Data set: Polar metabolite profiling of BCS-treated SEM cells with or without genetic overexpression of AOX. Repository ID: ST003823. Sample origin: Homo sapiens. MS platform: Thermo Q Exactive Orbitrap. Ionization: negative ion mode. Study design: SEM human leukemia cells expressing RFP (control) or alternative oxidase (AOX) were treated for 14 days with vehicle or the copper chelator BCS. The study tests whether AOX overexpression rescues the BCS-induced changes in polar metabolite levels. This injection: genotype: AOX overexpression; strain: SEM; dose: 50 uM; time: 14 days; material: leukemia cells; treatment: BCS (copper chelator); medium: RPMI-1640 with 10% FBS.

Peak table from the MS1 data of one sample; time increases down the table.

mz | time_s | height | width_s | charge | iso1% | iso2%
197.995 | 674 | 2.4e5 | 29 | - | - | -
198.062 | 674 | 1.0e5 | 20 | - | - | -
625.940 | 674 | 8.0e4 | 20 | - | - | -
549.938 | 674 | 7.3e4 | 20 | - | - | -
200.174 | 674 | 6.6e4 | 24 | - | - | -
154.002 | 674 | 6.6e4 | 12 | - | - | -
125.007 | 674 | 5.8e4 | 15 | - | - | -
189.052 | 674 | 5.8e4 | 9 | - | - | -
241.012 | 675 | 3.1e5 | 9 | 1 | 9 | -
372.003 | 675 | 2.7e5 | 12 | - | - | -
175.035 | 676 | 3.6e5 | 6 | - | - | -
353.009 | 676 | 1.5e5 | 13 | 1 | 17 | -
254.991 | 676 | 1.0e5 | 6 | - | - | -
288.917 | 676 | 9.0e4 | 63 | - | - | -
580.025 | 676 | 8.1e4 | 10 | 1 | 27 | -
81.046 | 676 | 6.5e4 | 28 | - | - | -
103.040 | 676 | 6.4e4 | 35 | - | - | -
146.046 | 676 | 5.9e4 | 32 | - | - | -
309.046 | 676 | 5.5e4 | 8 | - | - | -
132.030 | 677 | 3.8e5 | 11 | - | - | -
319.044 | 677 | 2.3e5 | 17 | 1 | 11 | -
197.913 | 677 | 1.1e5 | 9 | - | - | -
134.989 | 677 | 8.8e4 | 6 | - | - | -
163.113 | 677 | 7.0e4 | 69 | - | - | -
187.061 | 677 | 6.3e4 | 102 | - | - | -
155.108 | 677 | 5.6e4 | 17 | - | - | -
536.067 | 677 | 5.6e4 | 9 | - | - | -
220.147 | 677 | 5.6e4 | 14 | - | - | -
197.995 | 679 | 2.7e5 | 35 | - | - | -
154.003 | 679 | 7.5e4 | 23 | - | - | -
100.040 | 679 | 7.5e4 | 67 | - | - | -
102.019 | 679 | 5.8e4 | 26 | - | - | -
99.009 | 680 | 5.5e5 | 29 | - | - | -
135.025 | 680 | 1.6e5 | 18 | - | - | -
424.041 | 680 | 1.1e5 | 23 | - | - | -
86.025 | 680 | 6.5e4 | 52 | - | - | -
92.022 | 682 | 1.2e5 | 124 | - | - | -
422.038 | 682 | 1.0e5 | 12 | - | - | -
144.111 | 682 | 8.2e4 | 71 | - | - | -
259.022 | 682 | 5.9e4 | 9 | - | - | -
391.032 | 683 | 8.0e5 | 26 | 1 | 18 | -
117.019 | 683 | 6.5e5 | 77 | - | - | -
87.009 | 683 | 3.5e5 | 17 | - | - | -
112.988 | 683 | 2.7e5 | 5 | - | - | -
390.036 | 683 | 2.2e5 | 26 | - | - | -
388.966 | 683 | 9.8e4 | 26 | - | - | -
134.988 | 683 | 6.6e4 | 14 | - | - | -
404.028 | 683 | 6.6e4 | 20 | - | - | -
118.998 | 685 | 8.7e5 | 6 | - | - | -
78.959 | 685 | 9.6e4 | 15 | - | - | -
183.103 | 685 | 6.1e4 | 40 | - | - | -
341.073 | 686 | 1.1e5 | 13 | - | - | -
197.977 | 686 | 2.7e5 | 12 | - | - | -
578.960 | 686 | 2.3e5 | 17 | 1 | 25 | -
468.066 | 686 | 1.2e5 | 10 | - | - | -
135.026 | 686 | 1.2e5 | 6 | - | - | -
197.913 | 686 | 1.1e5 | 15 | - | - | -
362.996 | 686 | 1.1e5 | 11 | 1 | 10 | -
239.003 | 686 | 9.9e4 | 32 | - | - | -
153.990 | 686 | 8.9e4 | 17 | - | - | -
113.061 | 686 | 6.8e4 | 66 | - | - | -
154.975 | 688 | 3.6e5 | 11 | - | - | -
184.986 | 688 | 2.5e5 | 15 | - | - | -
335.006 | 688 | 1.7e5 | 9 | - | - | -
408.059 | 688 | 1.3e5 | 36 | - | - | -
206.030 | 688 | 1.2e5 | 14 | - | - | -
533.087 | 688 | 7.3e4 | 9 | 1 | 28 | -
130.023 | 688 | 7.3e4 | 40 | - | - | -
152.035 | 688 | 6.7e4 | 77 | - | - | -
334.010 | 688 | 5.9e4 | 8 | - | - | -
235.046 | 688 | 5.6e4 | 8 | - | - | -
303.083 | 689 | 1.1e6 | 10 | 1 | 16 | 3
111.009 | 689 | 7.7e5 | 11 | - | - | -
106.996 | 689 | 6.4e5 | 76 | - | - | -
285.073 | 689 | 4.1e5 | 9 | 1 | 13 | -
87.009 | 689 | 3.7e5 | 11 | - | - | -
112.988 | 689 | 3.1e5 | 9 | - | - | -
149.009 | 689 | 2.8e5 | 14 | - | - | -
199.097 | 689 | 7.0e4 | 46 | - | - | -
546.987 | 689 | 6.7e4 | 12 | - | - | -
385.062 | 691 | 1.2e5 | 21 | - | - | -
245.030 | 691 | 9.8e4 | 9 | - | - | -
257.030 | 691 | 8.0e4 | 11 | - | - | -
174.017 | 691 | 5.9e4 | 26 | - | - | -
335.043 | 692 | 1.6e5 | 13 | - | - | -
402.011 | 692 | 1.2e5 | 9 | - | - | -
114.019 | 692 | 8.3e4 | 40 | - | - | -
427.074 | 692 | 6.3e4 | 13 | - | - | -
425.073 | 694 | 1.2e5 | 14 | - | - | -
108.992 | 694 | 5.6e4 | 26 | - | - | -
159.103 | 694 | 5.5e4 | 12 | - | - | -
147.030 | 696 | 7.9e5 | 74 | - | - | -
426.069 | 696 | 3.8e5 | 20 | - | - | -
197.978 | 696 | 2.8e5 | 18 | - | - | -
198.060 | 696 | 1.2e5 | 18 | - | - | -
168.981 | 696 | 1.2e5 | 12 | - | - | -
197.999 | 696 | 1.1e5 | 9 | - | - | -
175.017 | 696 | 8.6e4 | 17 | - | - | -
367.052 | 697 | 2.9e5 | 23 | - | - | -
277.056 | 697 | 7.3e4 | 27 | - | - | -
284.041 | 697 | 7.3e4 | 28 | - | - | -
365.036 | 697 | 6.8e4 | 20 | - | - | -
116.080 | 697 | 6.0e4 | 87 | - | - | -
155.071 | 697 | 5.7e4 | 55 | - | - | -
111.009 | 699 | 6.8e5 | 6 | - | - | -
112.988 | 699 | 3.4e5 | 6 | - | - | -
166.054 | 699 | 1.9e5 | 169 | - | - | -
143.035 | 699 | 5.6e4 | 72 | - | - | -
89.024 | 700 | 7.6e5 | 9 | - | - | -
197.996 | 700 | 2.8e5 | 23 | - | - | -
219.968 | 700 | 1.2e5 | 23 | - | - | -
175.032 | 700 | 1.1e5 | 23 | - | - | -
185.986 | 700 | 9.7e4 | 15 | - | - | -
175.017 | 700 | 9.4e4 | 6 | - | - | -
279.036 | 700 | 7.4e4 | 9 | - | - | -
351.057 | 700 | 5.9e4 | 9 | - | - | -
267.035 | 702 | 3.5e5 | 12 | 1 | 8 | -
643.119 | 702 | 1.5e5 | 11 | - | - | -
197.974 | 702 | 1.1e5 | 9 | - | - | -
229.976 | 702 | 1.0e5 | 11 | - | - | -
153.990 | 702 | 8.3e4 | 26 | - | - | -
126.020 | 702 | 7.8e4 | 17 | - | - | -
154.996 | 702 | 7.2e4 | 15 | - | - | -
744.086 | 702 | 6.6e4 | 11 | - | - | -
159.103 | 702 | 5.5e4 | 9 | - | - | -
313.004 | 703 | 1.2e6 | 17 | 1 | 8 | 4
87.009 | 703 | 4.1e5 | 6 | - | - | -
409.099 | 703 | 1.1e5 | 18 | - | - | -
389.985 | 704 | 1.9e5 | 13 | - | - | -
390.981 | 705 | 7.3e5 | 14 | 1 | 13 | 6
112.988 | 705 | 2.6e5 | 6 | - | - | -
468.958 | 705 | 1.0e5 | 9 | - | - | -
427.053 | 706 | 3.1e5 | 9 | 1 | 15 | -
393.048 | 706 | 1.9e5 | 16 | - | - | -
312.007 | 706 | 3.1e5 | 15 | - | - | -
100.988 | 706 | 1.9e5 | 12 | - | - | -
441.050 | 706 | 1.9e5 | 8 | 1 | 11 | -
381.048 | 706 | 9.3e4 | 14 | 1 | 23 | -
133.087 | 706 | 6.8e4 | 48 | - | - | -
148.033 | 706 | 6.3e4 | 54 | - | - | -
149.046 | 706 | 5.9e4 | 54 | - | - | -
426.057 | 706 | 5.7e4 | 8 | - | - | -
321.008 | 708 | 2.9e5 | 11 | 1 | 12 | -
277.017 | 708 | 1.2e5 | 11 | - | - | -
163.061 | 708 | 1.0e5 | 136 | - | - | -
186.965 | 708 | 8.0e4 | 11 | - | - | -
432.985 | 709 | 8.4e4 | 11 | - | - | -
617.955 | 709 | 6.7e4 | 11 | 1 | 34 | -
112.988 | 709 | 2.5e5 | 9 | - | - | -
257.981 | 709 | 2.3e5 | 3 | 1 | 19 | 12
74.991 | 709 | 1.7e5 | 48 | - | - | -
312.943 | 709 | 1.1e5 | 11 | - | - | -
132.995 | 709 | 1.1e5 | 9 | - | - | -
128.968 | 709 | 9.9e4 | 12 | - | - | -
392.052 | 709 | 7.2e4 | 6 | - | - | -
197.910 | 709 | 6.9e4 | 9 | - | - | -
322.971 | 709 | 6.5e4 | 8 | - | - | -
266.023 | 709 | 6.3e4 | 18 | - | - | -
269.014 | 709 | 5.6e4 | 14 | - | - | -
306.015 | 711 | 1.5e5 | 6 | - | - | -
220.939 | 711 | 1.3e6 | 9 | - | - | -
210.972 | 711 | 1.0e6 | 12 | - | - | -
307.011 | 711 | 6.2e5 | 9 | 1 | 6 | -
200.965 | 711 | 4.3e5 | 12 | - | - | -
110.970 | 711 | 3.3e5 | 12 | - | - | -
298.917 | 711 | 3.3e5 | 6 | 1 | 9 | 7
148.955 | 711 | 2.9e5 | 9 | - | - | -
273.006 | 711 | 2.7e5 | 7 | 1 | 8 | -
209.976 | 711 | 2.6e5 | 12 | - | - | -
290.947 | 711 | 1.8e5 | 10 | 1 | 10 | 13
177.029 | 711 | 1.8e5 | 41 | - | - | -
289.949 | 711 | 1.8e5 | 10 | - | - | -
281.015 | 711 | 1.7e5 | 21 | - | - | -
198.954 | 711 | 1.2e5 | 15 | - | - | -
269.942 | 711 | 1.1e5 | 9 | - | - | -
348.917 | 711 | 1.0e5 | 9 | - | - | -
175.017 | 711 | 9.0e4 | 15 | - | - | -
376.894 | 711 | 8.3e4 | 3 | - | - | -
365.931 | 711 | 8.2e4 | 13 | - | - | -
211.972 | 711 | 6.6e4 | 9 | - | - | -
138.988 | 711 | 6.1e4 | 9 | - | - | -
221.939 | 711 | 5.9e4 | 7 | - | - | -
424.920 | 711 | 5.7e4 | 9 | - | - | -
89.010 | 711 | 5.7e4 | 9 | - | - | -
402.925 | 711 | 5.6e4 | 8 | - | - | -
272.009 | 712 | 6.6e4 | 9 | - | - | -
265.020 | 712 | 5.8e5 | 20 | - | - | -
166.975 | 712 | 1.6e5 | 11 | - | - | -
93.019 | 712 | 9.4e4 | 64 | - | - | -
166.040 | 712 | 8.8e4 | 100 | - | - | -
88.991 | 712 | 8.7e4 | 6 | - | - | -
78.959 | 712 | 8.6e4 | 21 | - | - | -
202.941 | 712 | 6.9e4 | 14 | - | - | -
177.040 | 712 | 5.7e4 | 14 | - | - | -
287.953 | 714 | 4.0e5 | 11 | - | - | -
270.939 | 714 | 3.7e5 | 11 | - | - | -
366.927 | 714 | 2.9e5 | 11 | 1 | 13 | -
611.147 | 714 | 2.1e5 | 13 | 1 | 26 | -
96.960 | 714 | 2.1e5 | 11 | - | - | -
116.983 | 714 | 1.2e5 | 26 | - | - | -
278.998 | 714 | 8.0e4 | 14 | - | - | -
173.045 | 714 | 7.3e4 | 12 | - | - | -
197.976 | 715 | 2.8e5 | 6 | - | - | -
151.994 | 715 | 2.5e5 | 106 | 1 | 12 | -
588.075 | 715 | 1.9e5 | 10 | 1 | 22 | 11
614.151 | 715 | 6.9e4 | 12 | - | - | -
309.964 | 717 | 7.0e4 | 6 | - | - | -
204.999 | 717 | 2.2e5 | 17 | - | - | -
208.937 | 717 | 7.6e4 | 9 | - | - | -
154.996 | 717 | 6.6e4 | 11 | - | - | -
452.082 | 718 | 1.2e5 | 9 | - | - | -
617.154 | 719 | 1.1e5 | 9 | 1 | 18 | -
173.082 | 719 | 9.6e4 | 58 | - | - | -
197.970 | 719 | 7.7e4 | 11 | - | - | -
409.043 | 720 | 8.6e5 | 14 | 1 | 15 | 4
106.996 | 720 | 8.3e5 | 26 | - | - | -
138.970 | 720 | 2.1e5 | 6 | - | - | -
408.046 | 721 | 2.0e5 | 12 | - | - | -
272.041 | 721 | 1.3e5 | 11 | - | - | -
392.035 | 721 | 7.8e4 | 6 | - | - | -
390.036 | 722 | 1.4e5 | 11 | - | - | -
175.017 | 722 | 6.3e4 | 11 | - | - | -
186.004 | 723 | 3.6e5 | 14 | - | - | -
194.928 | 723 | 3.3e5 | 8 | - | - | -
216.909 | 723 | 3.2e5 | 8 | - | - | -
272.992 | 723 | 1.6e5 | 7 | - | - | -
118.942 | 723 | 1.4e5 | 15 | - | - | -
492.932 | 723 | 8.6e4 | 7 | - | - | -
398.967 | 723 | 6.5e4 | 10 | - | - | -
336.858 | 723 | 6.2e4 | 6 | - | - | -
602.908 | 724 | 1.1e5 | 8 | 1 | 19 | 16
252.914 | 724 | 6.3e4 | 8 | - | - | -
135.030 | 725 | 1.0e6 | 43 | - | - | -
391.032 | 725 | 5.0e5 | 14 | - | - | -
463.003 | 725 | 2.0e5 | 6 | 1 | 14 | -
142.014 | 725 | 1.8e5 | 14 | - | - | -
174.937 | 725 | 1.0e5 | 8 | - | - | -
261.073 | 725 | 6.9e4 | 12 | - | - | -
362.084 | 725 | 5.5e4 | 10 | - | - | -
124.016 | 726 | 1.3e6 | 11 | 1 | 7 | 3
198.002 | 726 | 1.0e6 | 35 | 1 | 10 | -
365.036 | 726 | 6.4e5 | 13 | 1 | 14 | 4
397.966 | 726 | 1.1e5 | 12 | - | - | -
125.024 | 728 | 5.3e5 | 14 | - | - | -
123.009 | 728 | 5.3e5 | 14 | - | - | -
251.961 | 728 | 4.3e5 | 10 | 2 | 17 | -
293.051 | 728 | 1.1e5 | 11 | 1 | 16 | -
319.989 | 728 | 8.5e4 | 10 | - | - | -
167.038 | 728 | 6.8e4 | 8 | - | - | -
96.009 | 728 | 5.6e4 | 9 | - | - | -
504.929 | 729 | 6.3e5 | 14 | 1 | 26 | 20
442.017 | 729 | 2.1e5 | 15 | - | - | -
155.108 | 729 | 6.1e4 | 26 | - | - | -
143.108 | 731 | 8.7e5 | 413 | - | - | -
372.971 | 731 | 4.3e5 | 8 | - | - | -
402.995 | 731 | 2.0e5 | 14 | 1 | 12 | -
129.056 | 731 | 1.8e5 | 176 | - | - | -
71.014 | 731 | 1.7e5 | 14 | - | - | -
217.018 | 731 | 1.4e5 | 12 | - | - | -
363.038 | 731 | 1.3e5 | 18 | - | - | -
158.127 | 731 | 1.2e5 | 166 | - | - | -
137.036 | 731 | 1.0e5 | 28 | - | - | -
450.948 | 731 | 8.4e4 | 5 | 1 | 21 | -
130.023 | 731 | 7.6e4 | 23 | - | - | -
108.003 | 732 | 9.8e5 | 6 | - | - | -
87.009 | 732 | 3.7e5 | 192 | - | - | -
207.015 | 732 | 3.1e5 | 14 | - | - | -
290.967 | 732 | 2.6e5 | 8 | 1 | 10 | -
351.057 | 732 | 2.5e5 | 11 | - | - | -
415.955 | 732 | 1.7e5 | 14 | - | - | -
375.038 | 734 | 8.4e4 | 14 | - | - | -
437.924 | 734 | 6.3e4 | 12 | - | - | -
169.087 | 734 | 9.9e4 | 155 | - | - | -
299.044 | 734 | 9.7e4 | 6 | - | - | -
371.974 | 734 | 8.9e4 | 11 | - | - | -
100.985 | 734 | 8.7e4 | 55 | - | - | -
131.071 | 734 | 6.3e4 | 55 | - | - | -
474.897 | 734 | 6.3e4 | 6 | - | - | -
234.158 | 734 | 6.0e4 | 11 | - | - | -
227.021 | 734 | 5.9e4 | 5 | - | - | -
215.977 | 735 | 2.6e5 | 14 | - | - | -
294.993 | 735 | 2.5e5 | 9 | - | - | -
163.025 | 735 | 2.2e5 | 12 | - | - | -
277.056 | 735 | 1.1e5 | 6 | - | - | -
293.997 | 735 | 7.6e4 | 9 | - | - | -
534.855 | 735 | 6.8e4 | 5 | - | - | -
74.025 | 735 | 6.6e4 | 64 | - | - | -
126.986 | 735 | 6.4e4 | 8 | - | - | -
251.165 | 735 | 6.1e4 | 5 | - | - | -
241.145 | 737 | 7.1e4 | 6 | - | - | -
153.990 | 737 | 4.2e5 | 9 | - | - | -
264.160 | 737 | 1.7e5 | 136 | - | - | -
703.928 | 737 | 1.0e5 | 6 | - | - | -
229.976 | 737 | 1.0e5 | 10 | - | - | -
317.946 | 737 | 9.2e4 | 5 | - | - | -
269.212 | 737 | 8.6e4 | 5 | - | - | -
339.993 | 737 | 7.1e4 | 5 | 1 | 19 | -
263.475 | 737 | 6.8e4 | 5 | - | - | -
240.871 | 737 | 6.6e4 | 5 | - | - | -
156.004 | 738 | 1.5e5 | 6 | - | - | -
317.936 | 738 | 1.1e5 | 5 | - | - | -
566.082 | 738 | 9.4e4 | 5 | - | - | -
298.047 | 738 | 9.1e4 | 24 | - | - | -
414.971 | 738 | 8.7e4 | 15 | - | - | -
249.171 | 738 | 8.5e4 | 5 | - | - | -
661.921 | 738 | 7.4e4 | 5 | - | - | -
392.903 | 738 | 6.9e4 | 5 | - | - | -
338.989 | 740 | 8.5e5 | 15 | - | - | -
107.999 | 740 | 6.1e5 | 18 | - | - | -
98.490 | 740 | 2.8e5 | 15 | - | - | -
639.940 | 740 | 2.5e5 | 8 | - | - | -
125.006 | 740 | 2.2e5 | 15 | - | - | -
284.267 | 740 | 1.8e5 | 29 | - | - | -
235.942 | 740 | 1.3e5 | 10 | - | - | -
396.001 | 740 | 1.2e5 | 18 | - | - | -
360.971 | 740 | 1.0e5 | 15 | - | - | -
436.940 | 740 | 7.4e4 | 5 | - | - | -
136.994 | 742 | 9.8e5 | 15 | - | - | -
125.994 | 742 | 6.6e5 | 12 | - | - | -
219.968 | 742 | 6.3e5 | 23 | - | - | -
168.984 | 742 | 5.6e5 | 17 | - | - | -
138.986 | 742 | 5.4e5 | 15 | - | - | -
214.985 | 742 | 4.7e5 | 17 | - | - | -
107.991 | 742 | 4.3e5 | 15 | - | - | -
139.994 | 742 | 3.3e5 | 18 | - | - | -
167.989 | 742 | 3.3e5 | 15 | - | - | -
458.902 | 742 | 3.1e5 | 17 | - | - | -
201.981 | 742 | 2.2e5 | 11 | - | - | -
420.958 | 742 | 2.1e5 | 5 | 1 | 5 | -
419.965 | 742 | 2.0e5 | 11 | - | - | -
460.900 | 742 | 1.6e5 | 24 | 1 | 10 | -
227.021 | 742 | 1.4e5 | 5 | - | - | -
440.944 | 742 | 1.3e5 | 14 | - | - | -
261.149 | 742 | 1.1e5 | 13 | - | - | -
411.996 | 742 | 1.1e5 | 12 | - | - | -
330.999 | 742 | 9.1e4 | 5 | - | - | -
425.073 | 742 | 9.0e4 | 3 | - | - | -
125.002 | 743 | 9.5e5 | 12 | - | - | -
198.004 | 743 | 4.2e5 | 6 | - | - | -
153.946 | 743 | 2.9e5 | 11 | - | - | -
201.986 | 743 | 2.4e5 | 15 | - | - | -
275.964 | 743 | 1.8e5 | 9 | 1 | 5 | -
333.046 | 743 | 1.7e5 | 15 | - | - | -
96.004 | 743 | 1.6e5 | 17 | - | - | -
236.997 | 743 | 1.6e5 | 5 | - | - | -
265.164 | 743 | 1.1e5 | 5 | - | - | -
617.946 | 743 | 1.0e5 | 6 | 1 | 15 | 13
418.962 | 745 | 1.2e6 | 14 | - | - | -
197.910 | 745 | 9.6e5 | 9 | - | - | -
135.986 | 745 | 6.9e5 | 17 | - | - | -
197.970 | 745 | 6.5e5 | 8 | - | - | -
108.992 | 745 | 5.0e5 | 15 | - | - | -
156.001 | 745 | 4.4e5 | 14 | - | - | -
198.066 | 745 | 3.8e5 | 12 | - | - | -
156.996 | 745 | 3.0e5 | 17 | - | - | -
200.994 | 745 | 2.9e5 | 17 | - | - | -
154.006 | 745 | 2.8e5 | 11 | - | - | -
153.991 | 745 | 2.7e5 | 6 | - | - | -
123.994 | 745 | 1.8e5 | 6 | - | - | -
604.070 | 745 | 1.6e5 | 9 | - | - | -
268.991 | 745 | 8.6e4 | 8 | - | - | -
430.007 | 745 | 8.3e4 | 5 | - | - | -
509.907 | 745 | 6.4e4 | 5 | - | - | -
112.988 | 746 | 2.2e5 | 12 | - | - | -
234.158 | 746 | 9.1e4 | 5 | - | - | -
250.144 | 746 | 8.8e4 | 5 | - | - | -
409.043 | 748 | 2.8e5 | 12 | - | - | -
251.469 | 748 | 2.1e5 | 14 | - | - | -
143.071 | 748 | 1.5e5 | 370 | - | - | -
171.066 | 748 | 1.2e5 | 332 | - | - | -
269.212 | 748 | 7.1e4 | 5 | - | - | -
481.977 | 749 | 7.7e5 | 15 | - | - | -
115.004 | 749 | 3.6e5 | 169 | - | - | -
247.009 | 749 | 3.4e5 | 9 | - | - | -
368.999 | 749 | 1.1e5 | 14 | - | - | -
400.976 | 749 | 1.1e5 | 5 | - | - | -
92.022 | 749 | 1.0e5 | 335 | - | - | -
157.051 | 749 | 8.4e4 | 325 | - | - | -
366.969 | 749 | 7.5e4 | 5 | - | - | -
245.039 | 749 | 6.7e4 | 5 | - | - | -
249.170 | 749 | 5.9e4 | 26 | - | - | -
297.082 | 749 | 5.7e4 | 9 | - | - | -
253.944 | 749 | 5.6e4 | 5 | - | - | -
289.029 | 749 | 5.6e4 | 5 | - | - | -
226.018 | 751 | 9.4e5 | 25 | - | - | -
212.002 | 751 | 8.3e5 | 25 | - | - | -
80.965 | 751 | 7.5e5 | 282 | - | - | -
99.009 | 751 | 4.8e5 | 238 | - | - | -
197.910 | 751 | 4.2e5 | 5 | - | - | -
381.048 | 751 | 2.6e5 | 10 | 1 | 20 | -
122.025 | 751 | 1.8e5 | 57 | - | - | -
349.041 | 751 | 1.5e5 | 12 | - | - | -
503.946 | 751 | 1.5e5 | 14 | - | - | -
130.023 | 751 | 1.4e5 | 15 | - | - | -
359.025 | 751 | 1.2e5 | 6 | - | - | -
380.052 | 751 | 1.0e5 | 8 | - | - | -
233.030 | 751 | 8.5e4 | 5 | - | - | -
149.009 | 751 | 8.1e4 | 325 | - | - | -
251.961 | 751 | 7.9e4 | 5 | - | - | -
408.046 | 751 | 7.7e4 | 6 | - | - | -
